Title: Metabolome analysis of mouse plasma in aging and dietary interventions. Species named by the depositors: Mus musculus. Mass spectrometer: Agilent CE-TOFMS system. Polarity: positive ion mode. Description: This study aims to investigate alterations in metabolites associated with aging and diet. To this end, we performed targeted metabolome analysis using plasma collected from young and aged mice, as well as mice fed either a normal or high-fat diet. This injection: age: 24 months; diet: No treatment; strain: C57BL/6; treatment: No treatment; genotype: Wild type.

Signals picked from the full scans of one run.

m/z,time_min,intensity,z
84.073,4.06,2.3e3,-
66.390,4.07,6.0e3,-
66.446,4.07,5.3e3,-
135.028,4.07,3.0e3,-
97.203,4.07,2.5e3,-
101.009,4.07,2.3e3,-
66.211,4.08,8.5e3,-
66.230,4.08,8.4e3,-
64.840,4.10,2.4e3,-
116.997,4.13,4.8e3,-
93.088,4.13,4.7e3,-
153.036,4.15,6.6e3,-
107.073,4.15,3.7e3,-
134.039,4.15,2.8e3,-
129.029,4.16,7.4e3,-
67.209,4.18,3.0e3,-
161.059,4.19,2.9e3,-
93.092,4.20,4.7e3,-
68.024,4.22,4.0e3,-
64.016,4.23,2.7e3,-
107.069,4.25,4.2e3,-
457.353,4.26,2.9e3,-
67.181,4.27,3.3e3,-
67.371,4.28,2.5e3,-
69.000,4.29,5.3e3,-
68.072,4.29,2.6e3,-
425.220,4.30,6.7e3,-
87.077,4.30,2.5e3,-
197.224,4.32,2.3e3,-
135.028,4.33,3.1e3,-
122.059,4.33,2.3e3,-
116.996,4.34,4.4e3,-
64.020,4.34,2.6e3,-
116.986,4.36,4.5e3,-
68.020,4.37,4.4e3,-
67.002,4.38,3.0e3,-
84.073,4.38,2.3e3,-
197.229,4.38,2.2e3,-
64.016,4.39,3.4e3,-
377.330,4.39,2.9e3,-
153.031,4.40,7.1e3,-
73.063,4.42,6.4e3,-
68.076,4.43,2.8e3,-
67.314,4.43,2.6e3,-
84.962,4.43,2.2e3,-
66.653,4.44,4.3e3,-
66.418,4.45,5.7e3,-
116.997,4.45,4.9e3,-
66.785,4.45,3.8e3,-
135.024,4.46,3.2e3,-
101.009,4.46,2.3e3,-
107.069,4.47,4.2e3,-
68.018,4.48,4.3e3,-
116.986,4.49,5.0e3,-
164.985,4.49,2.9e3,-
165.063,4.50,6.5e3,-
165.014,4.50,2.6e3,-
84.959,4.50,2.5e3,-
135.028,4.52,3.2e3,-
93.053,4.54,5.5e3,-
97.216,4.54,2.3e3,-
425.213,4.55,6.7e3,1
66.634,4.55,4.3e3,-
83.150,4.55,2.6e3,-
129.029,4.57,7.5e3,-
457.346,4.58,2.7e3,-
153.031,4.60,6.6e3,-
135.024,4.63,3.5e3,-
385.291,4.63,2.7e3,-
66.766,4.64,3.9e3,-
267.229,4.64,2.5e3,-
297.239,4.65,2.7e3,-
67.503,4.65,2.3e3,-
66.024,4.66,8.6e3,-
377.323,4.67,2.9e3,-
165.059,4.68,5.9e3,-
197.224,4.68,2.4e3,-
67.408,4.72,2.4e3,-
84.077,4.72,2.3e3,-
87.079,4.74,2.8e3,-
429.320,4.74,2.3e3,-
68.019,4.75,4.0e3,-
457.347,4.76,2.7e3,-
84.073,4.77,2.5e3,-
153.031,4.78,6.6e3,-
66.442,4.79,5.6e3,-
64.826,4.80,2.2e3,-
66.348,4.82,6.5e3,-
297.246,4.82,2.9e3,-
67.588,4.83,2.2e3,-
197.230,4.84,2.4e3,-
68.997,4.85,5.8e3,-
66.569,4.85,4.8e3,-
68.022,4.86,4.1e3,-
122.059,4.86,2.3e3,-
267.235,4.86,2.3e3,-
165.063,4.89,5.7e3,-
182.033,4.89,3.5e3,-
135.024,4.90,3.4e3,-
84.963,4.90,2.5e3,-
117.010,4.92,3.0e3,-
162.991,4.93,4.1e3,-
66.752,4.93,3.9e3,-
64.017,4.93,2.8e3,-
165.014,4.94,2.9e3,-
153.031,4.95,7.2e3,-
83.150,4.95,2.6e3,-
66.343,4.96,6.5e3,-
67.541,4.96,2.4e3,-
93.050,4.97,4.9e3,-
101.009,4.97,2.2e3,-
165.058,4.98,6.2e3,-
377.323,4.98,3.5e3,-
267.228,4.98,2.3e3,-
68.076,4.99,2.6e3,-
68.017,5.00,4.0e3,-
67.026,5.02,3.1e3,-
64.020,5.02,2.2e3,-
531.384,5.03,2.1e3,-
107.073,5.04,3.6e3,-
457.353,5.07,2.8e3,-
135.028,5.09,3.3e3,-
64.817,5.09,2.2e3,-
67.750,5.09,2.1e3,-
162.991,5.10,3.5e3,-
64.896,5.10,2.3e3,-
66.254,5.12,7.8e3,-
68.997,5.12,5.5e3,-
267.229,5.12,2.6e3,-
162.996,5.14,2.9e3,-
59.050,5.14,2.6e3,-
66.005,5.15,8.8e3,-
369.302,5.16,4.8e3,-
165.063,5.17,6.2e3,-
135.024,5.17,3.1e3,-
69.000,5.20,4.8e3,-
67.332,5.20,2.6e3,-
165.059,5.23,5.5e3,-
66.799,5.24,4.0e3,-
297.239,5.25,3.1e3,-
457.345,5.25,2.9e3,-
425.220,5.26,6.7e3,-
67.021,5.26,3.0e3,-
183.211,5.26,2.5e3,-
116.996,5.28,5.0e3,-
162.991,5.29,4.0e3,-
64.020,5.29,2.6e3,-
84.960,5.29,2.6e3,-
93.091,5.30,4.8e3,-
64.975,5.30,2.6e3,-
66.747,5.35,4.0e3,-
107.069,5.35,3.6e3,-
165.063,5.36,6.5e3,-
67.517,5.36,2.3e3,-
164.985,5.37,2.9e3,-
97.212,5.38,2.4e3,-
67.437,5.38,2.3e3,-
316.287,5.40,3.2e3,-
68.997,5.42,6.1e3,-
66.908,5.42,3.2e3,-
87.077,5.43,2.5e3,-
66.559,5.45,4.8e3,-
83.149,5.46,2.5e3,-
116.986,5.48,5.1e3,-
66.649,5.48,4.2e3,-
162.996,5.48,3.3e3,-
64.018,5.48,2.9e3,-
67.313,5.49,2.6e3,-
66.300,5.50,7.1e3,-
51.106,5.50,2.4e3,-
161.059,5.53,2.7e3,-
197.229,5.53,2.4e3,-
129.029,5.54,7.5e3,-
68.020,5.58,4.1e3,-
101.009,5.59,2.4e3,-
135.024,5.60,3.4e3,-
66.277,5.63,7.2e3,-
162.991,5.64,3.9e3,-
153.036,5.65,6.5e3,-
67.304,5.65,2.6e3,-
87.080,5.66,2.8e3,-
297.245,5.66,2.8e3,-
66.319,5.67,6.6e3,-
66.362,5.67,6.4e3,-
66.719,5.67,4.2e3,-
69.058,5.68,6.4e3,-
369.301,5.68,4.5e3,-
66.686,5.68,4.0e3,-
93.052,5.69,5.3e3,-
93.091,5.69,5.2e3,-
135.028,5.69,3.1e3,-
116.997,5.70,4.9e3,-
84.963,5.70,2.4e3,-
66.380,5.72,5.9e3,-
66.568,5.72,4.5e3,-
644.013,5.72,2.5e3,-
68.997,5.74,5.4e3,-
67.026,5.74,3.1e3,-
84.073,5.74,2.2e3,-
66.230,5.75,8.1e3,-
